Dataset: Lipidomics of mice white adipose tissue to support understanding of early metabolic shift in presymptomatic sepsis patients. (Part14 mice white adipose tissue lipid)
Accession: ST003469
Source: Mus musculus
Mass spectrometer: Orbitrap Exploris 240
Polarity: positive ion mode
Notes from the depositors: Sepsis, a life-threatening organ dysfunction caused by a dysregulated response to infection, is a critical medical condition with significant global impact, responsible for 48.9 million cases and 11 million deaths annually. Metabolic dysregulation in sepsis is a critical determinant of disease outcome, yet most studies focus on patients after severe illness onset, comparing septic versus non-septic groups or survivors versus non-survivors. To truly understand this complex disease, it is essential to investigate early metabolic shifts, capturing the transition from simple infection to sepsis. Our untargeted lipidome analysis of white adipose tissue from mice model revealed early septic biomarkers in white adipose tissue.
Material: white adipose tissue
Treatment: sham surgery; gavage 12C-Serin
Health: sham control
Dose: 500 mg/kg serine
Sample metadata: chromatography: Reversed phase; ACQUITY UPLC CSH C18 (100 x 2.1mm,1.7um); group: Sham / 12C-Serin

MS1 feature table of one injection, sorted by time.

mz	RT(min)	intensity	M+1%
372.102	13.77	5.2e5	-
1446.159	13.78	5.3e6	118
908.279	13.78	4.0e6	92
1211.274	13.78	1.9e6	-
1348.237	13.78	1.1e6	76
835.221	13.78	7.3e5	-
1133.274	13.79	7.5e6	-
930.223	13.79	4.5e6	83
945.199	13.79	3.9e6	78
929.223	13.79	3.8e6	-
693.564	13.79	1.4e6	41
1189.347	13.79	1.4e6	-
621.545	13.79	1.0e6	-
1100.215	13.79	9.9e5	-
554.176	13.79	8.2e5	-
1475.191	13.79	8.0e5	97
836.219	13.79	6.3e5	-
834.220	13.79	5.9e5	-
1244.172	13.80	2.1e6	-
817.193	13.80	2.1e6	-
1023.218	13.80	2.1e6	98
688.610	13.80	2.0e6	54
818.194	13.80	2.0e6	-
819.192	13.80	1.7e6	66
339.289	13.80	1.7e6	-
1264.066	13.80	1.4e6	-
951.283	13.80	1.2e6	-
848.272	13.80	1.1e6	75
950.282	13.80	9.9e5	-
680.619	13.80	7.5e5	-
765.577	13.80	6.6e5	-
1357.310	13.80	5.2e5	-
227.450	13.80	5.1e5	-
659.502	13.81	3.6e6	47
603.535	13.81	2.0e6	36
1345.241	13.81	1.8e6	123
1042.226	13.81	1.5e6	100
764.640	13.81	1.4e6	69
1462.210	13.81	1.3e6	-
666.602	13.81	1.0e6	-
1403.301	13.81	8.3e5	-
1460.213	13.81	7.5e5	-
1464.209	13.81	7.0e5	-
1222.331	13.82	2.1e6	110
565.567	13.82	6.1e5	-
1088.283	13.83	8.8e5	-
1101.303	13.83	7.5e5	-
1358.308	13.83	6.7e5	118
1100.299	13.83	6.3e5	-
1375.355	13.83	5.7e5	-
1371.164	13.84	3.1e6	110
1428.227	13.84	2.5e6	100
790.655	13.84	1.7e6	50
1207.317	13.84	1.6e6	-
1347.237	13.84	1.5e6	-
1426.226	13.84	1.3e6	133
1071.220	13.84	1.2e6	-
1463.211	13.84	8.6e5	-
1104.193	13.84	5.3e5	-
1278.223	13.85	6.4e6	120
1219.256	13.85	5.7e6	102
1218.256	13.85	4.6e6	-
1142.220	13.85	3.5e6	114
1108.398	13.85	3.0e6	107
1041.248	13.85	3.0e6	-
1039.249	13.85	2.4e6	91
1370.163	13.85	2.2e6	-
696.240	13.85	1.6e6	-
594.582	13.85	1.4e6	-
1197.138	13.85	1.0e6	111
1083.185	13.85	9.7e5	103
1461.210	13.85	9.6e5	-
709.515	13.85	8.4e5	-
1096.217	13.85	7.4e5	-
1420.267	13.85	5.8e5	-
1103.318	13.86	3.4e6	101
1158.362	13.86	3.3e6	99
1258.106	13.86	2.9e6	96
1203.226	13.86	2.6e6	-
1257.107	13.86	2.2e6	-
1262.193	13.86	2.1e6	101
1202.226	13.86	2.0e6	-
1245.129	13.86	1.4e6	-
949.199	13.86	1.3e6	86
1307.257	13.86	1.0e6	112
1102.200	13.86	9.8e5	-
1120.326	13.86	9.5e5	-
1192.239	13.86	9.2e5	-
1248.288	13.86	7.7e5	74
1246.284	13.86	6.4e5	-
1394.186	13.86	5.9e5	-
1253.200	13.86	5.7e5	-
795.610	13.86	5.6e5	-
1271.260	13.87	2.8e6	48
681.484	13.87	1.3e6	-
1072.228	13.87	1.0e6	54
638.657	13.87	6.5e5	-
1268.265	13.89	8.1e6	87
1444.382	13.89	8.0e6	124
1266.262	13.89	6.2e6	-
1323.328	13.89	1.9e6	-
1325.318	13.89	1.6e6	-
1322.327	13.89	1.4e6	-
815.698	13.89	7.5e5	-
664.588	13.90	6.8e6	45
1285.273	13.90	4.2e6	-
663.454	13.90	3.9e6	49
1054.221	13.90	3.3e6	97
1069.241	13.90	2.9e6	78
669.543	13.90	2.7e6	47
1068.240	13.90	2.5e6	-
1209.277	13.90	2.3e6	-
685.436	13.90	7.1e5	-
698.255	13.91	7.2e6	56
1114.357	13.91	3.2e6	-
702.214	13.91	1.3e6	-
1282.306	13.91	9.6e5	88
1287.270	13.92	3.5e6	58
646.614	13.92	2.7e6	-
1388.286	13.92	1.8e6	-
1448.258	13.92	1.4e6	-
1185.311	13.94	8.1e6	96
1224.157	13.94	7.8e6	-
203.086	13.94	7.8e6	-
1221.108	13.94	6.2e6	-
1312.195	13.94	6.2e6	72
1079.287	13.94	5.8e6	-
1205.325	13.94	5.2e6	106
1247.359	13.94	3.8e6	-
305.592	13.94	3.0e6	-
305.092	13.94	2.4e6	-
227.452	13.94	2.3e6	-
305.841	13.94	2.1e6	-
300.062	13.94	1.3e6	-
1174.304	13.95	7.7e6	45
355.070	13.95	6.4e6	-
1224.528	13.95	5.8e6	-
1172.306	13.95	4.6e6	114
285.010	13.95	4.3e6	-
371.101	13.95	3.2e6	-
305.081	13.95	2.5e6	-
305.581	13.95	2.5e6	-
225.043	13.95	2.2e6	-
305.342	13.95	2.1e6	-
1117.243	13.96	8.2e6	95
1261.373	13.96	4.5e6	-
1088.323	13.96	3.5e6	-
268.978	13.96	3.5e6	-
1086.322	13.96	3.3e6	-
1310.196	13.96	3.3e6	128
1367.259	13.96	3.0e6	128
356.070	13.96	2.7e6	-
1234.357	13.96	1.8e6	102
1116.244	13.97	7.1e6	-
299.062	13.97	5.4e6	-
415.036	13.97	2.6e6	-
1162.283	13.97	2.4e6	106
361.025	13.97	1.6e6	-
777.233	13.97	1.3e6	-
801.684	13.98	5.6e6	-
1372.361	13.98	3.7e6	-
1333.221	13.98	3.0e6	-
429.089	13.98	2.8e6	-
1388.289	13.98	2.4e6	-
308.026	13.98	1.4e6	-
1082.377	13.99	8.2e6	83
1041.482	13.99	6.2e6	-
1041.191	13.99	5.8e6	-
963.252	13.99	5.3e6	84
938.306	13.99	4.1e6	41
982.295	13.99	4.1e6	92
936.306	13.99	4.0e6	-
1081.362	13.99	3.0e6	-
1340.338	13.99	2.4e6	81
1279.222	13.99	2.2e6	104
1027.312	13.99	1.7e6	-
1265.206	13.99	1.6e6	-
260.338	13.99	1.2e6	-
1445.257	14.00	8.1e6	-
1323.323	14.00	7.1e6	102
998.290	14.00	4.5e6	100
1392.192	14.00	2.7e6	-
564.644	14.02	8.1e6	48
1447.258	14.02	3.4e6	51
1151.322	14.02	2.8e6	-
1001.287	14.02	2.8e6	-
1309.298	14.02	1.9e6	-
1280.312	14.02	1.1e6	-
1312.296	14.02	1.0e6	-
966.317	14.03	4.4e6	86
1159.366	14.03	1.1e6	101
703.214	14.03	1.1e6	-
1281.311	14.04	1.5e6	121
628.552	14.04	8.9e5	-
852.250	14.04	8.8e5	-
765.577	14.04	8.0e5	-
686.439	14.04	5.5e5	-
1218.256	14.05	8.3e6	-
1117.340	14.05	4.2e6	91
1203.225	14.05	3.1e6	-
